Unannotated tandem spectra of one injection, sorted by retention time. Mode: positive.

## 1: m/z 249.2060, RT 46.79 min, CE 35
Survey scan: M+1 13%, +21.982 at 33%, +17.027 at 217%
Vs, 50-100%: [173.0159]
S, 15-50%: [115.1517]
M, 4-15%: [101.0725 / 116.9980 / 175.1311 / 231.0063]

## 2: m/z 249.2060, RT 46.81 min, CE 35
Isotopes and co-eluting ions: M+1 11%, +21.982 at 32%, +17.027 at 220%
Vs, 50-100%: [173.0505]
S, 15-50%: [115.0294]
M, 4-15%: [101.0746 / 117.0587 / 175.1099 / 231.0665]
W, 0-4%: [174.1315]

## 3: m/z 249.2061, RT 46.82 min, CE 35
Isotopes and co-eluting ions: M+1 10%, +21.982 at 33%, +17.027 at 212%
Vs, 50-100%: [173.0403]
S, 15-50%: [114.9838]
M, 4-15%: [101.0994 / 117.0586 / 174.1111 / 175.0799 / 231.1452]

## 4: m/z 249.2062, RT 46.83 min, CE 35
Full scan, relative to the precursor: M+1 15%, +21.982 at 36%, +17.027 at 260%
Vs, 50-100%: [173.0110]
S, 15-50%: [114.9744]
M, 4-15%: [101.0336 / 174.1074 / 175.1567]
W, 0-4%: [231.1592]

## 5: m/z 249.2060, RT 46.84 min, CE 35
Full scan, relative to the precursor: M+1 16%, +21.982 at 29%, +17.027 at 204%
Vs, 50-100%: [173.0183]
S, 15-50%: [114.9715]
M, 4-15%: [117.0560 / 175.0536]
W, 0-4%: [173.9812 / 231.2358]

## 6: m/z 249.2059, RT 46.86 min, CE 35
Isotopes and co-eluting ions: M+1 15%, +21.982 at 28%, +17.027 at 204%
Vs, 50-100%: [173.0174]
S, 15-50%: [114.9697]
M, 4-15%: [101.1392 / 117.0347 / 174.0102 / 174.9974 / 230.8153]

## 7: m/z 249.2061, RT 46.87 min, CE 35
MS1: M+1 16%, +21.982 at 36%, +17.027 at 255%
Vs, 50-100%: [173.1268]
S, 15-50%: [115.0861]
M, 4-15%: [101.0534 / 117.0745 / 174.1157 / 175.1295 / 230.9687]

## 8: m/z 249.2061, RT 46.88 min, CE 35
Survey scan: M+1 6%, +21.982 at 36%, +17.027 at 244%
Vs, 50-100%: [173.0190]
S, 15-50%: [115.0059]
M, 4-15%: [101.0960 / 117.0196 / 175.1847 / 230.9815]

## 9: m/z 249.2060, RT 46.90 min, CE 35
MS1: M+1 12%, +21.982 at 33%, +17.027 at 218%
Vs, 50-100%: [173.0290]
S, 15-50%: [114.9761]
M, 4-15%: [101.0682 / 117.0689 / 174.1993 / 175.1159]
W, 0-4%: [231.1246]

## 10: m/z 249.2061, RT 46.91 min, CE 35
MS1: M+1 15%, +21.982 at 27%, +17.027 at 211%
Vs, 50-100%: [173.0004]
S, 15-50%: [114.9790]
M, 4-15%: [101.0435 / 117.0460 / 174.0626 / 174.9989]
W, 0-4%: [231.0348]

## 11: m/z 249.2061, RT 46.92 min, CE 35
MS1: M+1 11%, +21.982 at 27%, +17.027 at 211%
Vs, 50-100%: [173.0330]
S, 15-50%: [114.9768]
M, 4-15%: [101.1199 / 117.1175 / 174.0430 / 175.1081 / 231.1288]

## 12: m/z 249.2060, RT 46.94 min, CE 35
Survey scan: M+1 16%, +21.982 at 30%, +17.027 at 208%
Vs, 50-100%: [173.0423]
S, 15-50%: [114.9967]
M, 4-15%: [101.0000 / 117.1326 / 175.1173 / 231.0063]
W, 0-4%: [174.1768]

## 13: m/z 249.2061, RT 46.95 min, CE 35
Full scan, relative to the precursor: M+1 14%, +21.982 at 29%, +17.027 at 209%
Vs, 50-100%: [172.9647]
M, 4-15%: [100.9920 / 117.1429 / 174.0682 / 174.9512 / 231.1066]

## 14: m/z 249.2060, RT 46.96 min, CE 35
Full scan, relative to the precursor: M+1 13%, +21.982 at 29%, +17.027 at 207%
Vs, 50-100%: [173.0028]
S, 15-50%: [115.0129]
M, 4-15%: [101.1308 / 117.1568 / 173.9880 / 174.9883 / 230.9913]

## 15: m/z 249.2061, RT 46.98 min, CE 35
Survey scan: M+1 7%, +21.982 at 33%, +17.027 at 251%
Vs, 50-100%: [173.0164]
S, 15-50%: [114.9983]
M, 4-15%: [101.0222 / 117.0907 / 175.1745 / 231.1597]

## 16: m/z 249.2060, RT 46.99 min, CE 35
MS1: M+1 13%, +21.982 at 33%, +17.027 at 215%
Vs, 50-100%: [173.0482]
M, 4-15%: [101.1096 / 117.0819 / 174.2200 / 175.0209]
W, 0-4%: [231.0662]

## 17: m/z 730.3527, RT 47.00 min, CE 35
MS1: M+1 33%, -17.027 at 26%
Vs, 50-100%: [536.8915 / 712.9346]
S, 15-50%: [519.1163 / 694.8943]
M, 4-15%: [289.0359 / 482.9980 / 501.1282 / 518.4360 / 712.1473]
W, 0-4%: [271.1472 / 677.0073 / 694.2558 / 711.2958]

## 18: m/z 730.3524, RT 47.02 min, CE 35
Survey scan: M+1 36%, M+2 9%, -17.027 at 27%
Vs, 50-100%: [536.9122 / 712.9165]
S, 15-50%: [518.8483 / 694.9368]
M, 4-15%: [289.0732 / 500.9937 / 676.7949]
W, 0-4%: [271.2405 / 482.9599]

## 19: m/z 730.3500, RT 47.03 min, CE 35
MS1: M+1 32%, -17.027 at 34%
Vs, 50-100%: [536.8693 / 712.7915]
S, 15-50%: [518.9900 / 694.9821]
M, 4-15%: [289.1193 / 501.1647 / 676.9653 / 694.3756]
W, 0-4%: [271.2131 / 483.0664]

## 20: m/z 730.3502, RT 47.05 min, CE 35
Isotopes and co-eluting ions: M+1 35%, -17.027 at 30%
Vs, 50-100%: [536.8625 / 712.7893]
S, 15-50%: [519.1577 / 694.9193]
M, 4-15%: [289.0603 / 501.1207 / 518.5178 / 676.8931 / 694.3104]
W, 0-4%: [271.1378 / 483.0107]

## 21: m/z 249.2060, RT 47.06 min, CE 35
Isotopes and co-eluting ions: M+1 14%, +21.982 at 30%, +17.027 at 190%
Vs, 50-100%: [173.0354]
M, 4-15%: [101.0834 / 117.0705 / 175.0155 / 230.9365]
W, 0-4%: [174.1727]

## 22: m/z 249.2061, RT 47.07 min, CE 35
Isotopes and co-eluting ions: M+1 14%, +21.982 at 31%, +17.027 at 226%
Vs, 50-100%: [173.0001]
S, 15-50%: [115.0755]
M, 4-15%: [101.0340 / 173.9918 / 175.0579]
W, 0-4%: [231.0768]

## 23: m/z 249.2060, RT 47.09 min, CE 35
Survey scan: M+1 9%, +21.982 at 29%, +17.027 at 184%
Vs, 50-100%: [173.0109]
S, 15-50%: [114.9734]
M, 4-15%: [117.1235 / 174.0323 / 175.0644 / 230.9460]

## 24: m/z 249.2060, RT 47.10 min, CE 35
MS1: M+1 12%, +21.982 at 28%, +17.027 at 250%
Vs, 50-100%: [173.0072]
S, 15-50%: [115.0024]
M, 4-15%: [101.1064 / 117.0585 / 174.0448 / 174.9800 / 230.9083]

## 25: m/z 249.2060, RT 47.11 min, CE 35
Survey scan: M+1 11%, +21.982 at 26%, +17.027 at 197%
Vs, 50-100%: [173.0300]
S, 15-50%: [114.9867]
M, 4-15%: [101.0781 / 117.0640 / 175.1837 / 231.0956]
W, 0-4%: [174.1592]

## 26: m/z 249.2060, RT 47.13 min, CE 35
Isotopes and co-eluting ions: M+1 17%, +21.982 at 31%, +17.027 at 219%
Vs, 50-100%: [173.0547]
S, 15-50%: [114.9719]
M, 4-15%: [100.9888 / 117.1246 / 175.0423]
W, 0-4%: [174.1566 / 231.1310]

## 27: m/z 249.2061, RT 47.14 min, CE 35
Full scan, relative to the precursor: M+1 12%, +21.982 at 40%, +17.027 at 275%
Vs, 50-100%: [173.0139]
S, 15-50%: [115.0338]
M, 4-15%: [101.0687 / 117.0546 / 174.1044 / 175.0799]
W, 0-4%: [231.0969]

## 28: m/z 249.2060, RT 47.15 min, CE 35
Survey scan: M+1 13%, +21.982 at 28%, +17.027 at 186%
Vs, 50-100%: [173.0303]
S, 15-50%: [114.9866]
M, 4-15%: [101.0572 / 116.9670 / 231.0087]

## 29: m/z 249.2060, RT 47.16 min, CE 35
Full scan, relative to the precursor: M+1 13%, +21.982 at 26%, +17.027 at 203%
Vs, 50-100%: [173.0355]
S, 15-50%: [115.0078]
M, 4-15%: [101.1304 / 117.1410]
W, 0-4%: [175.1762 / 231.1216]

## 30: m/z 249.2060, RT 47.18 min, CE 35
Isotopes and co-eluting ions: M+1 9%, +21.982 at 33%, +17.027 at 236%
Vs, 50-100%: [172.9919]
S, 15-50%: [114.9928]
M, 4-15%: [101.0890 / 117.0280 / 174.0665 / 175.0742 / 231.1069]

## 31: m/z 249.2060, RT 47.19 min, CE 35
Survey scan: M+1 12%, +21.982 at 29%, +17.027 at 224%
Vs, 50-100%: [172.9984]
M, 4-15%: [101.1284 / 116.9859 / 175.0298 / 231.0346]
W, 0-4%: [174.0213]

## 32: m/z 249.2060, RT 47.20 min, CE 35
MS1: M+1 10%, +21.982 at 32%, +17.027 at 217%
Vs, 50-100%: [173.0510]
S, 15-50%: [115.0012]
M, 4-15%: [100.9857 / 117.1153 / 174.1449 / 174.9603 / 231.0112]

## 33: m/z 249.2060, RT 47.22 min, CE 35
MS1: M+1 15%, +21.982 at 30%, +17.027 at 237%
Vs, 50-100%: [173.0067]
S, 15-50%: [114.9601]
M, 4-15%: [101.0064 / 116.9583 / 174.1766 / 175.1058 / 231.0379]

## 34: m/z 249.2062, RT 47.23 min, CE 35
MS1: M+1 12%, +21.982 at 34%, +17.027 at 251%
Vs, 50-100%: [173.0178]
S, 15-50%: [114.9648]
M, 4-15%: [101.0496 / 116.9273 / 175.0863 / 230.9809]
W, 0-4%: [174.1214]

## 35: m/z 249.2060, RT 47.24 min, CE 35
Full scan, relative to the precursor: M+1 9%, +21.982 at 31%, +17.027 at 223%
Vs, 50-100%: [173.0094]
S, 15-50%: [114.9970]
M, 4-15%: [101.1096 / 117.0672 / 173.9950 / 174.9841 / 230.9007]

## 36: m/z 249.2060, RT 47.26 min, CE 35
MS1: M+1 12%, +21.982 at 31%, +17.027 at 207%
Vs, 50-100%: [173.0005]
S, 15-50%: [115.0128]
M, 4-15%: [101.0626 / 117.0260 / 174.1198 / 175.1297 / 231.1031]

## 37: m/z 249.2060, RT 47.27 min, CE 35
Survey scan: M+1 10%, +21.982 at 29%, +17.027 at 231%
Vs, 50-100%: [173.0862]
S, 15-50%: [114.9455]
M, 4-15%: [101.0361 / 117.1230 / 174.1034 / 175.0086]
W, 0-4%: [231.0396]

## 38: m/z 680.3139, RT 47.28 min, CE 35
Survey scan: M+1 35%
Vs, 50-100%: [388.9375 / 406.8275 / 424.8141]
S, 15-50%: [230.9197 / 249.0778 / 433.1937 / 451.0958 / 627.2125]
M, 4-15%: [213.1193 / 221.1988 / 265.0014 / 285.1659 / 303.1880 / 370.9892 / 415.2608 / 469.2133 / 597.7030 / 608.9504 / 632.7253 / 645.1393 / 661.2642 / 662.2704]

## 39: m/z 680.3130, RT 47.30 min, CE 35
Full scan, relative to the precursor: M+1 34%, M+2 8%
Vs, 50-100%: [203.2435 / 389.0296 / 407.0358 / 424.7025]
S, 15-50%: [230.9529 / 249.0401 / 433.1510 / 451.1599 / 627.1294 / 644.6684]
M, 4-15%: [248.2796 / 260.8224 / 264.8256 / 267.1654 / 302.8705 / 371.1887 / 406.3797 / 415.1613 / 469.1208 / 589.3967 / 645.3589 / 661.0764]

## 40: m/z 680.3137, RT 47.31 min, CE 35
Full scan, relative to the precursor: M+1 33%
Vs, 50-100%: [203.2348 / 388.8687 / 406.8835 / 424.7686]
S, 15-50%: [230.9530 / 248.8672 / 433.2489 / 451.1847 / 627.3067 / 645.0524]
M, 4-15%: [265.0694 / 273.0674 / 302.9357 / 311.1773 / 406.1331 / 415.1273 / 469.0568 / 599.0645 / 626.6689 / 660.7819 / 661.4087 / 662.4078]

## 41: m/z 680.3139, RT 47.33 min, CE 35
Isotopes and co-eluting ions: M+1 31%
Vs, 50-100%: [203.2568 / 388.9690 / 406.8736 / 424.9255]
S, 15-50%: [231.0862 / 248.9487 / 424.2823 / 433.1509 / 451.1204 / 469.1099 / 627.1856 / 645.1174]
M, 4-15%: [213.1568 / 221.1025 / 272.9839 / 303.0443 / 311.2916 / 406.2489 / 609.1345 / 626.4209 / 661.2831 / 662.1602]

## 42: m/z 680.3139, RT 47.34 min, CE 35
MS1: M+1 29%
Vs, 50-100%: [203.1678 / 406.9194 / 424.7455]
S, 15-50%: [230.9768 / 248.9658 / 388.9305 / 433.2848 / 451.0360 / 627.2206]
M, 4-15%: [212.9711 / 221.2238 / 265.1053 / 285.0893 / 302.9539 / 370.9722 / 397.2039 / 406.3174 / 415.2164 / 469.1974 / 608.9655 / 644.3383 / 645.1166]

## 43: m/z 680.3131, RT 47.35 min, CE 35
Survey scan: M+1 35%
Vs, 50-100%: [203.1975 / 406.8830 / 424.9575]
S, 15-50%: [231.0417 / 249.1152 / 389.0958 / 424.3343 / 451.0448 / 469.1652 / 627.0684 / 644.8849]
M, 4-15%: [273.2234 / 285.1628 / 302.9691 / 311.1189 / 370.8654 / 388.4703 / 415.0930 / 433.3019 / 609.1588 / 661.0919 / 662.2065]

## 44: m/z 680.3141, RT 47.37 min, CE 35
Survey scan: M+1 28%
Vs, 50-100%: [406.8497 / 424.7960]
S, 15-50%: [231.0054 / 249.0128 / 303.0055 / 389.1664 / 433.3130 / 451.2843 / 469.0412 / 627.3174 / 644.8036 / 661.2363]
M, 4-15%: [261.0050 / 273.0600 / 285.1216 / 371.1255 / 405.9870 / 415.0896 / 424.1849 / 609.1091 / 626.6979 / 662.1515]

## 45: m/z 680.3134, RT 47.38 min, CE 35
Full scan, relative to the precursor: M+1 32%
Vs, 50-100%: [203.2271 / 389.0001 / 406.8549 / 424.9101]
S, 15-50%: [231.0907 / 248.9935 / 433.1511 / 451.1841 / 627.1541]
M, 4-15%: [221.1753 / 260.8643 / 273.0530 / 285.0844 / 302.9748 / 371.0369 / 415.3034 / 424.1411 / 469.1895 / 644.5189 / 645.2291 / 661.0269 / 662.0907]

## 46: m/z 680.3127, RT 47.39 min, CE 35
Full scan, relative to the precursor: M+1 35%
Vs, 50-100%: [203.2291 / 388.9967 / 407.0655 / 424.7327]
S, 15-50%: [231.0438 / 249.0298 / 433.0807 / 451.0717 / 627.1797 / 645.1206]
M, 4-15%: [221.1972 / 265.0803 / 273.1156 / 302.9314 / 311.1111 / 371.0352 / 406.4485 / 469.3311 / 609.2000 / 647.1958 / 661.2238 / 662.2125]

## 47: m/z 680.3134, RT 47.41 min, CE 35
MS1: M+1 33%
Vs, 50-100%: [203.2005 / 389.0720 / 406.8475 / 424.9426]
S, 15-50%: [231.0157 / 248.9752 / 424.1990 / 433.2220 / 451.3532 / 627.2860 / 644.9201 / 647.1427 / 661.1535]
M, 4-15%: [221.2175 / 264.9939 / 273.1169 / 303.0317 / 371.1005 / 415.1811 / 469.1559 / 608.8447 / 662.1438]

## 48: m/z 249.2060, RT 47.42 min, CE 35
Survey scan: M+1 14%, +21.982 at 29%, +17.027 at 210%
Vs, 50-100%: [173.0162]
S, 15-50%: [114.9844]
M, 4-15%: [101.0831 / 117.0557 / 175.1672 / 230.9595]

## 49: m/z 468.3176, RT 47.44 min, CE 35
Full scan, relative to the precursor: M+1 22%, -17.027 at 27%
Vs, 50-100%: [289.0080 / 450.8759]
S, 15-50%: [450.2516]
M, 4-15%: [271.1383]

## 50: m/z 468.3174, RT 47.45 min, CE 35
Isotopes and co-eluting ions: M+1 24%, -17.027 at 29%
Vs, 50-100%: [289.0249 / 450.8979]
S, 15-50%: [450.2193]
M, 4-15%: [271.0748]

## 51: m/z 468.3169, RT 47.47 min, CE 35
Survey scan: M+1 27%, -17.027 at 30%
Vs, 50-100%: [289.0015 / 451.0368]
S, 15-50%: [450.3185]
M, 4-15%: [271.1050]

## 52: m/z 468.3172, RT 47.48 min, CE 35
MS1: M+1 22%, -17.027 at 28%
Vs, 50-100%: [289.0326 / 450.8631]
M, 4-15%: [271.1136]

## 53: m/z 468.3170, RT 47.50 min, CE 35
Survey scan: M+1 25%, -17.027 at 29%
Vs, 50-100%: [289.0435 / 450.7936]
M, 4-15%: [271.2393]

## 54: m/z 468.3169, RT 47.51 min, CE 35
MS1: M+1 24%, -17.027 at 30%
Vs, 50-100%: [289.0397 / 450.9222]
S, 15-50%: [450.1819]
M, 4-15%: [271.2110]

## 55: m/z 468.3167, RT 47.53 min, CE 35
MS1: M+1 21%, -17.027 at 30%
Vs, 50-100%: [289.1312 / 450.8646]
M, 4-15%: [271.0730 / 450.1878]

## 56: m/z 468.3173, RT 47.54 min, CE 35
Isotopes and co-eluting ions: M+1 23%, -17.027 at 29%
Vs, 50-100%: [288.9958 / 450.8096]
M, 4-15%: [271.2832]

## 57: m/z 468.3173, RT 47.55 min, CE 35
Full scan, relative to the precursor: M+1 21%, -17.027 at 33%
Vs, 50-100%: [289.1415 / 450.8336]
M, 4-15%: [271.1581]

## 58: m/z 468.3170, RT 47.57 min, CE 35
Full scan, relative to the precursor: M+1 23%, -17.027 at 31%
Vs, 50-100%: [289.0686 / 450.9395]
M, 4-15%: [271.1929 / 450.2475]

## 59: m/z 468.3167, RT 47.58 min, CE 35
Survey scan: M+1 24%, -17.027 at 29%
Vs, 50-100%: [289.0792 / 450.8480]
M, 4-15%: [271.2094]

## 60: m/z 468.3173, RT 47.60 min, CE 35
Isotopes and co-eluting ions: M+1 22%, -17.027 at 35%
Vs, 50-100%: [289.0604 / 450.8987]
M, 4-15%: [271.0654 / 450.1772]

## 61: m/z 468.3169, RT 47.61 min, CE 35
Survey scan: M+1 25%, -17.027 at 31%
Vs, 50-100%: [288.9862 / 450.8610]
M, 4-15%: [271.1705]
W, 0-4%: [449.2996]

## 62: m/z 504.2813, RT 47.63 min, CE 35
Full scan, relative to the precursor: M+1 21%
Vs, 50-100%: [203.1761]
M, 4-15%: [325.1949 / 343.1758 / 451.1455 / 469.0131 / 486.1193]
W, 0-4%: [385.1659]

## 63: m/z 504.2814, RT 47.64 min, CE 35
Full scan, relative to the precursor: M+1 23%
Vs, 50-100%: [203.1720]
M, 4-15%: [325.1175 / 343.2161 / 469.1040 / 486.1116]
W, 0-4%: [147.1919 / 248.9761 / 385.1664 / 451.1687 / 485.1569 / 487.0365]

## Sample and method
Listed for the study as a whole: Lotus japonicus, blank sample
Mass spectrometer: LTQ-FT (Thermo Fisher Scientific)
Sample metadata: ecotype: MG-20; tissue: flower; organism: Lotus japonicus
Study: Lotus japonicus flower metabolite analysis
